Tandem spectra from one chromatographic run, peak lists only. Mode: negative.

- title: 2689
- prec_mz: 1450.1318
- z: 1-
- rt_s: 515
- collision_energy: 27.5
mass/charge, relative abundance
168.044, 75
687.546, 1000

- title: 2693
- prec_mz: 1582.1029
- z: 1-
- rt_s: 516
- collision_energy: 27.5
mass/charge, relative abundance
116.357, 101
125.773, 97
127.883, 106
168.044, 157
212.929, 156
227.203, 646
255.234, 753
281.249, 563
283.243, 297
327.233, 755
392.602, 215
687.541, 498
688.550, 1000
689.553, 619
690.514, 203
816.549, 366
1307.580, 242

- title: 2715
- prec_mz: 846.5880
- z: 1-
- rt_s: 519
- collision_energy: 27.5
mass/charge, relative abundance
90.007, 107
91.972, 364
91.978, 673
279.233, 1000
281.250, 171
283.271, 119
297.245, 269
299.259, 390
591.317, 117

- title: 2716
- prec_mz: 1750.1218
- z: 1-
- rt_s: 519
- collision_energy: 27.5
mass/charge, relative abundance
121.334, 529
149.360, 549
168.093, 652
171.837, 585
211.076, 700
248.071, 843
270.453, 784
454.095, 860
616.209, 931
870.237, 896
1450.129, 1000

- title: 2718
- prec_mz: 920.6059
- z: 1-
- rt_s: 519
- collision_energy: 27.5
mass/charge, relative abundance
79.036, 115
89.025, 971
91.972, 333
91.978, 285
112.987, 1000
131.840, 130
171.153, 144
280.084, 124
293.993, 208
305.247, 181
346.654, 142
396.211, 146
552.524, 184
647.089, 153
823.866, 150
902.991, 173

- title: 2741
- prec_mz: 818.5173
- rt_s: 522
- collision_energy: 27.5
mass/charge, relative abundance
64.039, 106
87.010, 192
91.975, 591
112.987, 1000
168.972, 122
171.841, 134
194.959, 164
226.852, 135
281.246, 142
559.522, 149

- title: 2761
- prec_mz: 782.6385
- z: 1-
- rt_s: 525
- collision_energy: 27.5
mass/charge, relative abundance
78.959, 124
168.044, 441
722.618, 1000

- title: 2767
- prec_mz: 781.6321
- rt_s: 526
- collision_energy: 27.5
mass/charge, relative abundance
74.963, 53
78.959, 101
91.977, 490
147.002, 68
168.044, 369
219.242, 67
448.283, 64
495.595, 63
721.610, 1000

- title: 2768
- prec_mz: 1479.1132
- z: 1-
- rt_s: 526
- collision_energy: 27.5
mass/charge, relative abundance
113.949, 82
114.929, 78
123.162, 89
168.044, 97
332.067, 89
687.544, 1000
1092.047, 99

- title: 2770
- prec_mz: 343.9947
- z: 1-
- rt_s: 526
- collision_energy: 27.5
mass/charge, relative abundance
82.078, 523
91.976, 934
292.054, 488
300.006, 981
343.994, 1000

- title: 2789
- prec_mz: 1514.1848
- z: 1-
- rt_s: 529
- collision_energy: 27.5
mass/charge, relative abundance
141.167, 337
163.984, 392
249.858, 334
295.617, 354
377.780, 401
428.943, 403
461.798, 355
722.618, 1000
723.622, 708
1283.003, 437

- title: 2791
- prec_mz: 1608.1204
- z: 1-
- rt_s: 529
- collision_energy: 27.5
mass/charge, relative abundance
255.233, 412
259.244, 63
303.233, 1000
480.310, 105
766.540, 336

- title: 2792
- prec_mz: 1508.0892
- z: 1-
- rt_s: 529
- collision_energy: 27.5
mass/charge, relative abundance
116.666, 63
119.697, 51
130.876, 52
227.202, 149
240.258, 49
253.218, 1000
255.233, 388
281.249, 480
654.181, 66
692.026, 60
716.258, 74
716.524, 477
1096.056, 59
1398.498, 67
1468.830, 82

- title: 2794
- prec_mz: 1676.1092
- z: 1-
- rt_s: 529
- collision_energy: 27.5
mass/charge, relative abundance
123.715, 222
129.468, 221
157.032, 266
165.655, 297
172.254, 270
241.098, 305
247.184, 334
255.233, 503
303.232, 1000
320.990, 361
749.617, 541
766.549, 419

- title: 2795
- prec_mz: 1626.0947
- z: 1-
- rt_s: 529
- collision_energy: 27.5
mass/charge, relative abundance
112.986, 1000
112.993, 166
135.921, 171
149.905, 181
157.290, 166
165.590, 168
172.626, 210
175.543, 205
585.095, 285
1273.420, 413

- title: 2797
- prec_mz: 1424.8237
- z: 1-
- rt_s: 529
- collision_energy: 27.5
mass/charge, relative abundance
120.012, 381
171.026, 402
222.212, 389
306.084, 805
1424.807, 1000

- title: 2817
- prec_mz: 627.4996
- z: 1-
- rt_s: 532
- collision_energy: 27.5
mass/charge, relative abundance
62.085, 16
62.932, 14
63.955, 14
90.930, 15
91.977, 58
100.895, 16
140.157, 16
444.402, 19
445.801, 18
446.255, 18
627.500, 1000

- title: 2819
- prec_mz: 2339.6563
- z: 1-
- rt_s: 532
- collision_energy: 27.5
mass/charge, relative abundance
219.140, 49
253.218, 451
255.233, 503
259.242, 73
281.251, 117
303.233, 1000
304.239, 64
325.703, 60
480.310, 169
543.571, 66
568.911, 61
716.528, 226
747.198, 66
766.542, 468
1041.595, 69
1278.256, 107

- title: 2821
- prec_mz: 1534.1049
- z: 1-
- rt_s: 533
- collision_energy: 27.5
mass/charge, relative abundance
117.407, 234
240.382, 203
253.219, 959
255.234, 311
281.249, 1000

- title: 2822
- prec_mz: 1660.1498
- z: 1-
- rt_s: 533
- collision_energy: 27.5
mass/charge, relative abundance
159.443, 217
182.181, 203
279.234, 302
281.250, 564
286.353, 236
303.234, 1000
531.123, 299
645.997, 286
792.555, 450
845.520, 311
1240.905, 333
1656.472, 396

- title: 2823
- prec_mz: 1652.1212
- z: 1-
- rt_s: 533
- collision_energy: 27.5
mass/charge, relative abundance
116.878, 449
128.769, 465
132.824, 452
139.611, 546
172.134, 515
259.777, 592
364.579, 773
367.295, 735
421.640, 745
1504.444, 917
1508.886, 1000

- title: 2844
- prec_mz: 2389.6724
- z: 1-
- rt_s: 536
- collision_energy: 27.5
mass/charge, relative abundance
255.233, 373
259.243, 62
303.233, 1000
304.237, 64
480.311, 118
766.540, 481
766.669, 40
767.549, 97

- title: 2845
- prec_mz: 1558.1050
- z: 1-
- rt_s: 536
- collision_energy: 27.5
mass/charge, relative abundance
136.729, 38
142.878, 33
168.044, 67
223.652, 40
227.203, 48
253.218, 815
255.233, 854
259.242, 54
281.248, 299
288.899, 50
303.233, 1000
341.651, 58
377.950, 51
480.309, 172
716.526, 469
766.538, 323
856.694, 64
1198.903, 61

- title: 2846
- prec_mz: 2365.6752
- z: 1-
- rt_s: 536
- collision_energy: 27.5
mass/charge, relative abundance
172.557, 67
184.864, 71
235.592, 100
253.217, 177
255.234, 345
281.249, 551
303.234, 1000
369.615, 88
480.310, 130
564.227, 135
743.554, 118
766.540, 620
767.534, 167
959.452, 141
1458.959, 130
2116.146, 154

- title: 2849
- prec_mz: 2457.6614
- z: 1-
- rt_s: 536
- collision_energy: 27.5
mass/charge, relative abundance
277.953, 349
287.999, 450
303.233, 1000
319.014, 382
345.337, 355
389.547, 392
402.746, 387
430.184, 468
555.359, 490
1010.931, 584
1087.418, 603
1092.797, 524

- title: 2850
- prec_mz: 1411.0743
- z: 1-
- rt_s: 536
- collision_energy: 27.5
mass/charge, relative abundance
138.124, 97
190.137, 117
255.233, 337
284.940, 141
303.232, 1000
466.652, 115
558.921, 126
628.508, 172
629.515, 835
692.725, 113
766.544, 191

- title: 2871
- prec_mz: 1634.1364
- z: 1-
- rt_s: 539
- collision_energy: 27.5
mass/charge, relative abundance
168.044, 32
224.070, 33
255.234, 216
256.237, 41
259.243, 52
281.249, 230
282.252, 37
303.233, 1000
304.236, 234
480.313, 55
506.324, 59
766.540, 116
767.544, 75
792.557, 108
793.561, 107

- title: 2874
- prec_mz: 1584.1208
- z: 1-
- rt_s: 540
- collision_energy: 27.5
mass/charge, relative abundance
226.353, 37
244.267, 36
253.218, 411
255.233, 512
271.044, 38
279.235, 174
281.249, 811
303.233, 1000
347.133, 37
384.057, 40
390.499, 41
410.860, 37
436.583, 42
480.312, 82
742.541, 249
766.539, 252
792.555, 88
1069.640, 55

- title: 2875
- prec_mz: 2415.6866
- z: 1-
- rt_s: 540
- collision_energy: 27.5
mass/charge, relative abundance
224.069, 47
224.605, 34
251.086, 33
255.234, 301
259.244, 54
273.346, 46
281.250, 100
281.624, 35
303.233, 1000
304.237, 68
480.312, 132
724.816, 45
766.538, 346
767.546, 82
792.558, 192
1042.234, 45

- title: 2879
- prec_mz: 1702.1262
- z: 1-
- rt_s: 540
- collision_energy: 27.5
mass/charge, relative abundance
204.060, 293
209.167, 329
259.905, 343
303.233, 1000
524.035, 488
551.190, 481
1543.231, 600

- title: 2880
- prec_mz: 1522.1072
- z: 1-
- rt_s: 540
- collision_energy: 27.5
mass/charge, relative abundance
144.848, 57
241.219, 359
245.353, 54
285.762, 60
287.285, 77
288.292, 1000
469.260, 74
739.526, 75
740.546, 553
1108.346, 75
1143.810, 74
1159.505, 81
1446.885, 69

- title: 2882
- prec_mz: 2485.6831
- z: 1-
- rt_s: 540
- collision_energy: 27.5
mass/charge, relative abundance
182.881, 448
225.835, 470
251.010, 522
419.487, 628
639.458, 617
730.025, 635
1506.557, 681
1618.233, 781
2124.690, 1000

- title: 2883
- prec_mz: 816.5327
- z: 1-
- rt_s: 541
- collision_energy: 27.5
mass/charge, relative abundance
59.014, 101
91.977, 311
168.044, 101
253.218, 201
255.233, 757
279.233, 1000
281.249, 599
303.233, 815
418.095, 83
511.759, 111

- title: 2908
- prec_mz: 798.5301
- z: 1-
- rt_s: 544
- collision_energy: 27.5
mass/charge, relative abundance
80.947, 35
91.974, 171
91.980, 52
125.116, 43
126.904, 39
161.838, 43
178.979, 40
180.025, 42
279.233, 1000
281.249, 305
298.677, 41
303.232, 136
349.088, 47
465.033, 44
776.945, 47

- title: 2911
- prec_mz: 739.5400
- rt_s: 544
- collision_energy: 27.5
mass/charge, relative abundance
74.057, 52
91.975, 272
241.218, 290
287.287, 1000
438.764, 73
610.050, 74
739.542, 119

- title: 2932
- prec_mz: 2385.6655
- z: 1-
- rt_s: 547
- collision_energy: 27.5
mass/charge, relative abundance
203.679, 175
255.234, 313
265.579, 195
279.234, 1000
432.362, 257
742.537, 853
871.165, 260
1178.584, 298
1260.334, 275
2217.450, 323
2372.300, 370

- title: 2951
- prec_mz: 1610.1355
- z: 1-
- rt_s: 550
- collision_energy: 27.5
mass/charge, relative abundance
168.043, 35
175.946, 34
245.404, 31
255.233, 371
259.243, 55
279.233, 1000
281.248, 333
303.233, 839
347.147, 36
370.453, 34
438.484, 36
480.311, 67
506.322, 80
742.541, 348
792.555, 226
1601.222, 53

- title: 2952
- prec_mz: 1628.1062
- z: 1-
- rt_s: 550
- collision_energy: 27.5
mass/charge, relative abundance
112.987, 1000
146.867, 72
157.362, 73
218.865, 78
220.865, 78
255.233, 168
279.233, 610
310.880, 117
356.560, 96
377.258, 110
472.267, 107
495.393, 121
552.123, 121
636.931, 119
738.940, 126
742.541, 208
1325.620, 134

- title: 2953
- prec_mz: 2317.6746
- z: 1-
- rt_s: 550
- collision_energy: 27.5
mass/charge, relative abundance
255.233, 319
279.233, 1000
280.237, 71
480.310, 66
742.541, 497
743.545, 83

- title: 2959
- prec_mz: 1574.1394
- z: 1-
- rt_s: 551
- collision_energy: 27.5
mass/charge, relative abundance
115.975, 46
132.260, 50
225.413, 68
249.599, 71
255.234, 319
268.339, 75
279.233, 1000
280.237, 282
455.859, 85
548.590, 87
685.378, 106
741.245, 91
743.542, 187

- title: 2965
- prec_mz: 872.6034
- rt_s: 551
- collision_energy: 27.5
mass/charge, relative abundance
70.096, 47
85.970, 56
89.025, 1000
91.977, 232
109.988, 51
112.987, 382
113.990, 60
279.234, 216
535.511, 76
563.206, 76

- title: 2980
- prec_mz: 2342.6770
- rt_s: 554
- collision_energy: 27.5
mass/charge, relative abundance
177.161, 115
190.832, 132
203.996, 96
218.155, 119
223.897, 114
255.234, 511
279.234, 1000
303.234, 225
386.981, 147
742.542, 254
901.752, 189
1035.212, 235
1570.627, 207

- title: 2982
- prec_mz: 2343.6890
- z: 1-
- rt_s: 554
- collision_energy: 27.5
mass/charge, relative abundance
255.233, 212
279.233, 1000
280.236, 82
281.249, 135
480.309, 42
742.541, 332
743.547, 77
768.557, 158
769.566, 39

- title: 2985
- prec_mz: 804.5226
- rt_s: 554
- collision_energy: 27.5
mass/charge, relative abundance
91.977, 33
168.045, 42
255.233, 369
256.237, 326
257.240, 102
279.233, 1000
280.237, 996
281.240, 402
327.233, 38
480.308, 31
481.313, 43
482.316, 38
744.545, 109

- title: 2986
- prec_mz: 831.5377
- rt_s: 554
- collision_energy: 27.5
mass/charge, relative abundance
91.974, 89
168.044, 79
279.233, 754
280.205, 33
280.237, 1000
281.242, 615
282.252, 475
283.256, 252
284.258, 51
327.234, 78
328.235, 37
471.935, 33
771.565, 98

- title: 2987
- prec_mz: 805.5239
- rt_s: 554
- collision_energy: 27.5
mass/charge, relative abundance
91.974, 102
168.045, 35
255.234, 245
256.237, 301
257.240, 143
258.243, 46
279.233, 750
280.237, 1000
281.239, 545
282.242, 162
327.235, 33
328.238, 36
481.315, 35
482.317, 51
745.550, 73

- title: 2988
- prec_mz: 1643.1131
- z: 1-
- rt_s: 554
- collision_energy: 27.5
mass/charge, relative abundance
136.652, 127
147.611, 126
158.151, 152
164.412, 161
200.411, 156
205.176, 157
241.012, 310
241.752, 154
244.326, 187
281.248, 187
283.265, 276
292.595, 223
305.249, 578
598.274, 253
753.986, 234
859.537, 571
885.547, 1000
1251.022, 265

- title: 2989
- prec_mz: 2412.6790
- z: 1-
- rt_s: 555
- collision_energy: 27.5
mass/charge, relative abundance
172.187, 252
255.234, 422
279.234, 1000
289.514, 280
322.981, 352
415.368, 302
742.533, 342
1280.958, 374
1364.886, 445
2179.774, 508

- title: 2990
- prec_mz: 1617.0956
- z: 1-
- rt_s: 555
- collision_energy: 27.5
mass/charge, relative abundance
132.442, 135
143.422, 141
152.996, 218
177.055, 173
240.306, 193
305.250, 218
314.913, 201
480.835, 219
484.102, 215
859.534, 765
860.539, 1000
1001.785, 330
1449.076, 337

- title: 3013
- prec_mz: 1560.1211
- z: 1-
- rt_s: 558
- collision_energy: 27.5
mass/charge, relative abundance
255.233, 316
279.233, 1000
480.310, 65
742.540, 298

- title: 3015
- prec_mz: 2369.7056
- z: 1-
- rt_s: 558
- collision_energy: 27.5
mass/charge, relative abundance
255.233, 154
279.202, 47
279.233, 1000
280.236, 70
281.248, 319
742.539, 172
743.546, 51
768.557, 328
769.563, 69
1602.371, 32

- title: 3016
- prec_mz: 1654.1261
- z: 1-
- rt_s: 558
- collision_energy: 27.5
mass/charge, relative abundance
114.625, 210
128.800, 216
152.429, 245
188.027, 275
279.233, 1000
281.249, 388
288.070, 317
338.850, 327
407.928, 364
436.598, 331
563.455, 396
739.342, 385
956.566, 434
1090.609, 598

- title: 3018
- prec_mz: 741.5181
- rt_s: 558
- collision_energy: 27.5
mass/charge, relative abundance
91.972, 158
92.886, 59
126.997, 61
138.045, 81
152.998, 163
241.218, 325
242.221, 187
255.233, 230
256.238, 293
257.240, 174
288.293, 1000
289.296, 666
303.234, 239
304.237, 491
305.240, 422
306.243, 132
501.106, 64
735.772, 75

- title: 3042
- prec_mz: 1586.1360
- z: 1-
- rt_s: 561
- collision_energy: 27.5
mass/charge, relative abundance
255.233, 151
279.233, 1000
281.249, 206
480.307, 31
506.327, 48
742.541, 181
768.556, 183

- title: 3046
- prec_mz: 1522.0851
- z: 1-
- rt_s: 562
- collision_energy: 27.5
mass/charge, relative abundance
163.718, 55
167.570, 54
255.234, 377
256.239, 65
259.243, 84
281.248, 190
287.146, 65
303.233, 1000
304.237, 268
335.043, 63
519.807, 67
534.029, 67
663.162, 68
738.508, 79
801.625, 72
968.260, 77
1175.015, 67
1249.456, 75

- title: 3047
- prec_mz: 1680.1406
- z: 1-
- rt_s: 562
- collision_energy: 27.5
mass/charge, relative abundance
158.276, 387
238.509, 438
271.370, 406
279.233, 1000
343.627, 419
598.808, 554
642.478, 649
1374.556, 676

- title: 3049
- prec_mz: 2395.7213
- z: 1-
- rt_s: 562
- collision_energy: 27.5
mass/charge, relative abundance
175.315, 42
220.427, 44
255.234, 55
279.233, 1000
280.237, 97
281.249, 282
504.740, 56
506.325, 60
513.147, 55
607.444, 63
768.559, 367
769.556, 145

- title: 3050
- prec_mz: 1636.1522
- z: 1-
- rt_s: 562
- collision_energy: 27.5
mass/charge, relative abundance
115.432, 118
127.528, 123
151.362, 109
195.715, 139
226.240, 148
247.352, 133
257.032, 174
279.233, 1000
281.248, 556
303.234, 675
378.808, 168
497.536, 195
502.061, 185
502.792, 188
943.896, 234
1322.299, 260
1347.924, 211
1525.224, 269

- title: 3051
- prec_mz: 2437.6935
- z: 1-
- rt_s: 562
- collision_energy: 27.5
mass/charge, relative abundance
180.277, 244
206.662, 249
217.998, 231
241.942, 266
279.234, 1000
281.246, 286
428.765, 337
492.151, 331
679.665, 382
841.214, 395
962.159, 396
967.319, 363
1138.141, 497
1367.849, 361
1545.291, 406

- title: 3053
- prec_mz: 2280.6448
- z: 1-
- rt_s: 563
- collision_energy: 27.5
mass/charge, relative abundance
165.043, 161
175.115, 133
192.075, 129
255.233, 296
289.944, 183
303.232, 1000
317.449, 200
403.726, 162
500.190, 194
834.764, 203
921.588, 215
1438.418, 219
1770.089, 275
2071.257, 261

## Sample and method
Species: Mus musculus
MS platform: Thermo Q Exactive Orbitrap
Medium: linoleic acid-enriched diet
Material: blood plasma
Treatment: vehicle
Sample: diet: LA; chromatography: Reversed phase; Thermo Acclaim C30 (150 x 2.1mm,3um); sample source: Plasma
Title: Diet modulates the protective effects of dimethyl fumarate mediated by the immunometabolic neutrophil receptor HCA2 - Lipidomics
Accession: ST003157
